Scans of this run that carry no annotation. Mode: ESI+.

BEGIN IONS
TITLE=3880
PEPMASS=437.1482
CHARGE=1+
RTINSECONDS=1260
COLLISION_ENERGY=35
308.126 100
END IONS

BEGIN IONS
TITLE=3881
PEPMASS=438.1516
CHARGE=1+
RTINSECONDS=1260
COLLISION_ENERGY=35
309.100 100
308.146 87
179.137 3
END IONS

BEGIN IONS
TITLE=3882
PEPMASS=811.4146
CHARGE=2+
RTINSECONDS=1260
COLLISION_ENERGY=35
1222.530 6
1221.555 5
1165.560 15
1164.587 11
1066.393 7
802.258 6
794.099 6
793.283 7
789.099 7
788.370 19
737.961 5
737.000 100
736.316 19
723.508 5
722.788 11
680.992 14
680.175 47
666.472 11
END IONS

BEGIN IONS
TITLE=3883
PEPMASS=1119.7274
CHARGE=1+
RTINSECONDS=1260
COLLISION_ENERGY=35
1101.334 68
1084.218 100
1067.979 44
532.379 50
END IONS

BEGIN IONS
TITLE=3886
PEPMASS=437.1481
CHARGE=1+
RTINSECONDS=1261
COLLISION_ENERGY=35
308.088 100
END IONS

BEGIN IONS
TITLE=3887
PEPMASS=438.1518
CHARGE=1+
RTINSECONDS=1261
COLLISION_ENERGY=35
309.134 100
308.142 80
179.142 2
END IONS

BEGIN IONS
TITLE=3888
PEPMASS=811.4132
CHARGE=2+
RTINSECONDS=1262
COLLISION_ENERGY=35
1222.577 7
1221.575 8
1165.587 20
1164.465 16
1066.530 6
1065.532 8
801.838 9
794.103 7
793.295 12
788.685 25
787.890 8
737.011 100
736.359 53
722.672 17
681.039 12
680.174 68
666.487 12
665.766 9
END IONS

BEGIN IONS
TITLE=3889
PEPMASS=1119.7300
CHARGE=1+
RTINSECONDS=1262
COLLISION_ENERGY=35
1091.884 20
852.493 35
668.520 100
466.501 77
341.273 65
END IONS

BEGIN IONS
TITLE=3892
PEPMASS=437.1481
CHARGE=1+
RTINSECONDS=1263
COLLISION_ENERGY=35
308.067 100
179.075 2
END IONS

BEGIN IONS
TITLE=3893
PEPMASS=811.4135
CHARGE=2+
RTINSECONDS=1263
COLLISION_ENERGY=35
1222.600 6
1221.595 5
1165.539 15
1164.577 10
1066.455 8
1065.577 6
793.906 7
793.169 5
789.025 5
788.351 19
737.474 32
736.699 100
728.114 8
723.162 10
680.477 44
679.816 17
666.895 6
666.164 14
END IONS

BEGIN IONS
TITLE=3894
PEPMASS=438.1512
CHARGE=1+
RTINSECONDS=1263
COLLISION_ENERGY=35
309.152 100
308.070 79
179.027 2
END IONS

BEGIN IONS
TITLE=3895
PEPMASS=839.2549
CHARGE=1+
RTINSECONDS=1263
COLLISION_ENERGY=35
827.147 4
765.508 3
707.955 2
693.610 2
676.951 6
625.421 2
623.181 2
471.045 87
369.064 100
351.078 6
309.135 25
291.193 7
END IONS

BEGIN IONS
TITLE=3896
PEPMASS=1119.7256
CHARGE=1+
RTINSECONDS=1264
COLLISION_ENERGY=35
1101.275 62
894.130 24
888.039 65
749.484 100
END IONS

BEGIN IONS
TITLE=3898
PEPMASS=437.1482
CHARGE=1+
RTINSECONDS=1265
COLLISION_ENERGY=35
308.134 100
END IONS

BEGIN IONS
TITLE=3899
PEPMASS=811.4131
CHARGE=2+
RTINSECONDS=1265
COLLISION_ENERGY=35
1222.549 8
1221.544 7
1166.575 5
1165.542 13
1164.447 12
1066.459 5
1065.545 7
801.902 5
793.806 12
788.995 8
788.206 22
737.499 27
736.627 100
727.881 6
722.720 13
680.583 34
679.901 26
666.115 9
END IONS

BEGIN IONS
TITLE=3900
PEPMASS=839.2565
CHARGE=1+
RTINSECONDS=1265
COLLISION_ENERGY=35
816.188 2
811.283 3
710.394 2
708.052 3
694.953 4
676.665 7
641.324 3
588.676 3
471.116 62
369.147 100
351.090 7
309.127 21
291.046 7
END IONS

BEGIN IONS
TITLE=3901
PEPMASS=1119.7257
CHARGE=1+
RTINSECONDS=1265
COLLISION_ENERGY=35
1101.789 36
1084.066 100
1074.875 23
1026.352 24
988.333 19
894.532 36
846.532 51
534.975 22
END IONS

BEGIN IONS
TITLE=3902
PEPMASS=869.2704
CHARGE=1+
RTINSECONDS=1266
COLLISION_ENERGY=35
823.186 3
804.108 3
794.406 12
780.970 2
706.924 13
689.288 3
684.240 3
547.403 3
530.907 6
501.088 63
369.051 100
351.170 9
341.404 2
338.992 55
321.181 12
309.126 2
302.812 3
291.185 4
END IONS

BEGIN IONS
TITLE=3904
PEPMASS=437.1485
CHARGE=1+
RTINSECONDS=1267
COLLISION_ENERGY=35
308.125 100
END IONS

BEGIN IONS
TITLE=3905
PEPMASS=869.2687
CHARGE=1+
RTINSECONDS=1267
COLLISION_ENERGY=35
851.573 4
850.215 7
836.974 3
828.702 9
796.055 2
795.025 3
738.113 2
736.972 3
707.204 4
706.497 12
671.172 5
545.226 5
530.741 4
500.942 61
369.062 100
351.106 8
339.043 50
321.171 5
END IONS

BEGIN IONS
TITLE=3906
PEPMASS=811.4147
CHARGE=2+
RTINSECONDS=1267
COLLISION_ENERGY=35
1222.555 7
1221.562 5
1166.581 6
1165.531 18
1164.541 11
1066.467 7
1065.477 5
793.988 9
793.288 6
788.971 7
788.201 18
737.935 5
736.963 100
736.326 44
722.792 14
680.997 13
680.132 57
666.210 16
END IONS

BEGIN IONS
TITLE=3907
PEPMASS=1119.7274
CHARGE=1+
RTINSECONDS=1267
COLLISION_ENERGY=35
1102.347 21
1058.913 13
1031.563 8
990.037 17
895.274 100
894.283 31
893.160 16
841.679 22
636.317 22
538.274 11
466.173 13
386.005 24
END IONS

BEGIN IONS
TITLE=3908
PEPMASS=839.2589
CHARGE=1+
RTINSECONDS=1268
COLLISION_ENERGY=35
821.140 13
820.513 7
816.517 9
755.424 10
709.103 10
708.265 36
694.387 21
686.375 13
681.235 9
676.953 9
620.136 20
619.198 7
508.964 9
471.191 77
369.034 100
351.067 12
309.216 24
291.032 13
END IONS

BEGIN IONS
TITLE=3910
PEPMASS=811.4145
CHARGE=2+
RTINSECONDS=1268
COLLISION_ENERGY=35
1222.462 7
1221.538 3
1166.553 4
1165.558 17
1164.476 6
1066.607 6
1065.515 3
802.317 3
794.047 6
793.181 4
788.467 23
737.970 4
736.883 100
728.068 6
722.711 9
680.990 13
680.165 41
666.176 11
END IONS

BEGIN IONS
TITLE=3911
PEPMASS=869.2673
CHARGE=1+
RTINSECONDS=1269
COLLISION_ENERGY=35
851.649 4
850.529 5
837.389 7
830.940 6
805.218 4
794.443 4
789.595 7
706.903 18
643.216 3
544.866 6
531.020 9
500.921 77
421.278 3
369.049 100
350.981 10
341.057 3
339.226 46
321.207 5
END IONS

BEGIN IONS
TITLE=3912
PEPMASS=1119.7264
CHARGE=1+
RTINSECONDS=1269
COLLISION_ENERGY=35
1102.540 17
1101.483 22
1048.373 100
1032.578 64
962.454 20
895.359 34
836.380 30
776.092 11
711.126 12
355.299 16
END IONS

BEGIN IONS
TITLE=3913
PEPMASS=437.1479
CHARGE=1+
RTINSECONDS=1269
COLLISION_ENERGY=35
308.114 100
179.167 2
END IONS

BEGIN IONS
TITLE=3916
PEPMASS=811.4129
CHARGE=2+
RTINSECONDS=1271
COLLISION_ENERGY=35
1222.511 7
1221.502 4
1166.637 6
1165.549 18
1164.500 12
1066.484 7
1065.410 6
801.745 4
793.601 10
788.839 7
788.135 18
737.496 21
736.635 100
727.674 3
722.688 12
680.950 12
680.177 45
666.537 11
END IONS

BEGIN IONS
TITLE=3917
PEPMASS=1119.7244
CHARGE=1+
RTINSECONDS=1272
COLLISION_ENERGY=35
1101.391 79
1075.653 16
1015.809 100
968.537 36
876.237 22
848.523 96
567.115 18
518.910 37
END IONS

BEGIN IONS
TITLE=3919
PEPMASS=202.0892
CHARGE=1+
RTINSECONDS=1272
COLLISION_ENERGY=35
185.033 100
159.147 9
156.171 17
132.067 63
122.122 2
113.048 57
85.013 6
END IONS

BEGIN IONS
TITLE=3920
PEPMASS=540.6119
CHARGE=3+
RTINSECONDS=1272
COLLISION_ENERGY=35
804.279 100
801.639 38
746.306 47
722.079 48
680.490 21
531.596 30
523.137 47
522.509 24
509.429 40
505.390 15
497.202 27
477.669 21
447.127 11
409.210 46
379.164 22
295.365 29
258.469 24
192.810 22
END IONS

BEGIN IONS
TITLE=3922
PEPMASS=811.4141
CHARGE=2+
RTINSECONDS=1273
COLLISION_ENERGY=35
1222.524 8
1166.677 5
1165.557 20
1164.541 10
1066.434 7
1065.387 5
801.702 7
794.047 7
793.228 5
788.470 17
787.798 7
737.015 100
736.278 37
722.603 15
680.953 12
680.151 50
666.671 8
665.793 6
END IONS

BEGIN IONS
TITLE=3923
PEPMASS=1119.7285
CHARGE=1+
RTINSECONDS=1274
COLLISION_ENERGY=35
1091.479 11
1076.572 100
1054.514 40
1045.457 8
990.645 29
957.466 27
955.548 37
916.464 31
859.625 21
779.447 27
743.258 49
691.943 49
465.347 11
END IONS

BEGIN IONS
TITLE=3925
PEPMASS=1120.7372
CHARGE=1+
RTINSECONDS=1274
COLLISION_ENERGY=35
1093.717 28
1062.696 23
1046.814 17
1010.737 17
1007.793 54
1006.642 13
989.956 100
896.320 10
890.058 53
882.668 20
878.079 41
835.539 15
812.026 16
765.849 22
657.919 13
642.328 28
555.235 15
442.820 24
END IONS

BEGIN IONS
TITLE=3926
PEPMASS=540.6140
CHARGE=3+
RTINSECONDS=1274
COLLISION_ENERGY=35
736.205 58
665.037 53
557.890 47
523.030 59
522.169 100
512.911 22
505.232 38
500.848 35
482.918 95
477.995 27
471.797 22
462.848 69
399.310 89
381.312 50
375.748 60
309.029 25
287.289 78
285.321 19
END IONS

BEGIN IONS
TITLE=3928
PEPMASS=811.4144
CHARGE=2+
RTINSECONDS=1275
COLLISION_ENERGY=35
1222.558 8
1221.503 5
1165.556 13
1164.597 12
1066.521 6
1065.478 5
793.670 10
792.893 3
788.968 5
788.201 15
737.478 24
736.703 100
728.039 4
722.849 11
680.493 43
679.858 19
667.041 3
666.234 12
END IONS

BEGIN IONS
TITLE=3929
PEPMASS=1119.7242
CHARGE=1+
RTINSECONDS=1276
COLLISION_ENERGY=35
1016.038 17
1005.276 14
985.818 24
980.021 100
978.124 7
890.834 21
810.140 22
755.825 12
END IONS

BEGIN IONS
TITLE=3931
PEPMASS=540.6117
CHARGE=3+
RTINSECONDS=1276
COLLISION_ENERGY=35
736.398 34
641.731 100
523.290 11
522.483 79
521.060 30
506.780 7
504.829 9
481.216 20
444.566 10
441.818 62
439.351 12
385.063 25
374.288 5
366.176 10
190.993 6
END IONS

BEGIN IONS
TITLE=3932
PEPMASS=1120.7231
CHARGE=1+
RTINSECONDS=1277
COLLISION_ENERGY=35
1102.134 8
1093.580 25
1077.791 7
1025.779 9
1015.733 24
1007.643 39
992.609 15
989.990 100
976.251 33
890.598 17
889.992 54
878.053 15
819.701 9
789.983 14
779.355 8
778.103 15
766.964 6
534.423 9
END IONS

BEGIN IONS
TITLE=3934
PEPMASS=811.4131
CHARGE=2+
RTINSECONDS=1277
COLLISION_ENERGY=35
1222.508 6
1165.587 14
1164.545 15
1066.499 8
1065.449 6
794.027 7
793.099 5
788.995 6
788.234 18
736.966 100
736.310 35
727.867 7
723.506 6
722.717 13
681.002 16
680.085 51
666.474 13
665.754 5
END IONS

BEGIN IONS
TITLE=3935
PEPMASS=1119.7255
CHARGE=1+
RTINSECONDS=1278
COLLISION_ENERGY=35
1066.053 35
989.946 64
988.081 17
957.253 100
894.365 21
762.092 17
475.169 10
END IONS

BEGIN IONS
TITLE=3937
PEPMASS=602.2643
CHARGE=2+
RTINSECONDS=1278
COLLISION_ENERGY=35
913.282 19
912.220 32
908.378 19
799.352 29
798.211 72
747.240 15
648.212 25
593.607 28
585.164 22
579.922 100
571.118 19
511.982 19
503.337 16
455.212 17
454.556 17
407.297 19
406.297 64
292.210 27
END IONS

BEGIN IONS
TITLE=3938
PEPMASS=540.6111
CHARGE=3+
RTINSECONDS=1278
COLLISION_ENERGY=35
735.606 84
569.668 29
567.154 25
523.177 49
522.001 100
516.776 38
507.071 75
485.758 32
480.821 39
471.848 56
444.202 38
442.668 30
428.174 35
393.187 31
367.066 41
338.400 28
331.407 34
229.357 26
END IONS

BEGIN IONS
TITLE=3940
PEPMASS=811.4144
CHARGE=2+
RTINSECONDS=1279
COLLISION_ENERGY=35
1222.591 7
1221.625 6
1165.544 10
1164.538 13
1066.506 5
1065.472 7
801.742 6
793.581 7
788.992 6
788.159 18
737.461 24
736.669 100
727.710 4
722.778 14
680.498 30
679.803 21
667.097 4
666.142 14
END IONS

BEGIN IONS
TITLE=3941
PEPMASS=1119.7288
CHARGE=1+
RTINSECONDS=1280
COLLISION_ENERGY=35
1066.369 90
997.256 89
876.082 24
859.279 100
857.021 82
854.211 77
825.176 54
762.416 55
761.563 86
673.709 42
576.303 65
567.600 51
461.212 61
408.014 91
END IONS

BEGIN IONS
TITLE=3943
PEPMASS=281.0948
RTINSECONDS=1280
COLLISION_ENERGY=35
264.981 2
263.140 4
160.078 100
END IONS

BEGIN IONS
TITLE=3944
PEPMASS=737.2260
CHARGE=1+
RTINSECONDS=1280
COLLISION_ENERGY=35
721.935 3
680.388 2
595.624 3
575.125 3
544.990 3
369.101 100
351.269 15
207.154 12
END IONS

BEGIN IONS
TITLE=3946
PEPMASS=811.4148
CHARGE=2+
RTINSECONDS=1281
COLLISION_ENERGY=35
1222.681 9
1166.545 6
1165.574 15
1164.617 10
1066.509 5
1065.613 6
801.981 6
794.498 5
793.657 10
788.992 8
788.303 18
737.512 35
736.776 100
728.221 6
722.986 19
681.401 6
680.368 66
666.383 20
END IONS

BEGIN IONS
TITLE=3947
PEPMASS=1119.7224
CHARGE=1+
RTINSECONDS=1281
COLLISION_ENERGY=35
1098.726 100
1055.352 50
1007.064 7
956.918 25
837.043 17
830.283 55
765.199 62
604.317 55
END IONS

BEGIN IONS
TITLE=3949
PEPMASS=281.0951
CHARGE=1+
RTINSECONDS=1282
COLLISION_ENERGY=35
264.939 6
263.212 4
223.203 2
160.074 100
END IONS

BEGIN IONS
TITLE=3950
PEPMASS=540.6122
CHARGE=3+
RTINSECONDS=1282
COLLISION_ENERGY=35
936.549 4
828.489 2
812.672 2
736.616 100
728.305 6
626.845 3
525.699 18
522.529 4
509.932 7
505.082 2
498.150 4
491.278 5
489.462 4
480.663 2
474.712 5
451.255 3
396.521 3
295.263 2
END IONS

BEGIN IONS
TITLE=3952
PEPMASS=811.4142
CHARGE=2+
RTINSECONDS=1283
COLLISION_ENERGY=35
1222.557 5
1221.583 5
1166.542 3
1165.589 11
1164.565 13
1066.439 5
1065.423 5
801.853 5
793.696 8
789.018 7
788.212 17
737.538 17
736.675 100
727.717 4
722.715 16
680.483 38
679.756 15
666.208 12
END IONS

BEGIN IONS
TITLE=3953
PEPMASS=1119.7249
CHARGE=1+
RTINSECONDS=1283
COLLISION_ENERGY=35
1101.227 38
1092.126 5
1045.827 82
1037.277 23
957.156 20
896.386 100
852.178 15
708.365 9
607.634 34
437.079 17
END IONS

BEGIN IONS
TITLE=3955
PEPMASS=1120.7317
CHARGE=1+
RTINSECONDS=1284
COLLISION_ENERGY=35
1093.682 38
1007.554 21
1002.090 18
990.093 100
973.132 12
964.805 12
892.271 14
879.444 36
878.095 74
815.729 14
778.046 13
765.605 11
723.309 18
687.152 21
667.257 16
581.605 10
551.845 23
443.252 16
END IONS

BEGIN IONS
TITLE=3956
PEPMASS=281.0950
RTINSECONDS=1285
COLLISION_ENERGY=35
266.095 3
265.091 19
264.100 4
263.001 20
253.111 2
250.004 3
249.143 6
244.938 9
239.993 5
235.106 8
223.176 8
217.111 3
205.038 6
165.110 3
161.063 6
160.073 100
147.047 4
103.063 2
END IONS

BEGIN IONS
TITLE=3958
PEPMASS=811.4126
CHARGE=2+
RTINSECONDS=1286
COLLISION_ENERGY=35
1222.659 7
1166.478 7
1165.614 16
1164.626 13
1066.496 6
1065.545 9
794.082 8
793.357 9
788.849 10
788.219 22
737.468 29
736.679 100
727.685 7
722.944 9
722.324 6
680.469 47
679.761 17
666.119 12
END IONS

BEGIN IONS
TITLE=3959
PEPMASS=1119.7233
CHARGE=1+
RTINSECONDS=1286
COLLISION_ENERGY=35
1100.570 40
971.504 22
946.567 21
728.145 27
590.742 100
545.177 19
END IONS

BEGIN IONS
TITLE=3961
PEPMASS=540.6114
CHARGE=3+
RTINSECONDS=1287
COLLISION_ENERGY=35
736.523 42
523.263 22
502.592 36
496.162 47
491.160 32
476.158 27
462.078 34
459.063 35
444.327 23
438.012 53
411.170 30
404.050 18
399.859 23
271.181 39
236.489 27
219.177 100
207.229 30
189.347 30
END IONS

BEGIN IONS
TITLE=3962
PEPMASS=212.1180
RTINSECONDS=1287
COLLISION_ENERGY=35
195.055 100
119.057 96
94.194 81
END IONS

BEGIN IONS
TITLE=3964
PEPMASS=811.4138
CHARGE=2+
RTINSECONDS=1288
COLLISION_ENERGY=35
1222.603 8
1166.576 5
1165.580 16
1164.509 10
1066.468 7
1065.400 5
995.628 5
793.748 7
788.593 24
738.010 7
737.012 100
736.373 17
728.590 5
722.682 11
680.939 17
680.228 43
666.959 4
666.253 11
END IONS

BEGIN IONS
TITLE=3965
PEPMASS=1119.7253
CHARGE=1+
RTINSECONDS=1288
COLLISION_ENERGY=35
1101.416 24
1091.778 25
1082.931 100
988.029 13
985.741 36
928.516 8
907.453 14
859.136 15
755.033 36
751.428 25
634.520 68
END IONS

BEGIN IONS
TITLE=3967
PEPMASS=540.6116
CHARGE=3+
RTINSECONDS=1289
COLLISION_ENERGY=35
525.656 25
523.116 3
521.045 6
486.344 16
482.612 12
467.944 5
446.990 16
445.949 4
442.300 10
397.320 5
394.450 11
382.034 10
321.963 3
310.046 3
280.381 5
236.975 3
219.245 100
188.919 4
END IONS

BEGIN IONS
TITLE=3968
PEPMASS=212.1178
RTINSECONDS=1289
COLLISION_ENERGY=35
195.118 100
119.059 94
94.150 87
END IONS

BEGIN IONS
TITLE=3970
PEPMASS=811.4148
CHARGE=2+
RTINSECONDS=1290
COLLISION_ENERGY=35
1222.689 8
1221.668 5
1166.636 5
1165.510 13
1164.543 14
1066.551 7
1065.499 6
801.760 5
793.925 6
793.256 6
789.215 4
788.298 19
736.961 100
736.319 30
722.752 15
680.991 13
680.207 53
666.164 13
END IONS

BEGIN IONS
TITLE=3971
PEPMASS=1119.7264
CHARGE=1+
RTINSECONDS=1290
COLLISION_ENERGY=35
1084.143 100
996.102 70
937.933 30
890.531 92
783.444 15
424.355 38
317.286 44
END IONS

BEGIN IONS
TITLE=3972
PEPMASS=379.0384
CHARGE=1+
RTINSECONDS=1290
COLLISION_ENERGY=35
311.030 100
310.149 43
END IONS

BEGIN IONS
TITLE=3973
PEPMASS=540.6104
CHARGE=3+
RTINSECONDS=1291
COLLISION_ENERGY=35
742.207 15
523.371 9
522.364 36
495.272 9
491.281 24
483.779 6
481.993 15
443.576 9
414.462 15
412.340 8
411.275 19
407.319 8
382.320 20
378.284 40
351.175 16
237.000 25
221.371 9
219.128 100
END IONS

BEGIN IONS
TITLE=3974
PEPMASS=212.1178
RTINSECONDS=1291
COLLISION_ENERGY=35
195.084 91
119.173 100
94.161 86
END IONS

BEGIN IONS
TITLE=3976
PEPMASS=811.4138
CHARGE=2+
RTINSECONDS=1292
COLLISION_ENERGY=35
1222.648 6
1165.604 13
1164.491 15
1066.494 5
1065.488 7
801.962 6
793.992 7
793.192 7
788.999 6
788.114 19
737.474 30
736.660 100
723.123 9
722.435 5
680.534 43
679.850 23
666.347 11
665.716 5
END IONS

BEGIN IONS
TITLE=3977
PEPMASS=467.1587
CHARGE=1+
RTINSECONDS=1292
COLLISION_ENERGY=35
308.118 100
179.143 3
END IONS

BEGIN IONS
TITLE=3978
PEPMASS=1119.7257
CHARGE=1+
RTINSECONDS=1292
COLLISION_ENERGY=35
1101.252 18
1097.414 100
1075.572 12
1063.533 29
990.859 41
940.350 26
929.487 9
835.024 6
811.036 41
END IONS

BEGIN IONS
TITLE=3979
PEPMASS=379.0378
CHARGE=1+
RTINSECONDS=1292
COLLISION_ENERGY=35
311.033 100
310.135 42
END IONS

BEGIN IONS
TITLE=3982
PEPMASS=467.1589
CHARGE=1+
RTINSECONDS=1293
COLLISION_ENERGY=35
308.032 100
179.164 2
END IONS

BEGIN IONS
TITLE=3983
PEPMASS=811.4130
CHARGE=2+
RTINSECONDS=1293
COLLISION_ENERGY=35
1222.644 5
1221.602 5
1165.531 12
1164.436 13
1066.531 5
1065.500 6
801.783 6
793.886 5
788.960 7
788.145 18
737.426 28
736.641 100
728.510 5
722.643 11
680.507 40
679.805 27
666.956 5
666.163 12
END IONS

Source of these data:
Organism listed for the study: Brassica oleracea var. capitata
Instrument: LTQ-FT (Thermo Fisher Scientific)
Sample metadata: cultivar: T-767; tissue: leaf; organism: Brassica oleracea var. capitata
Title: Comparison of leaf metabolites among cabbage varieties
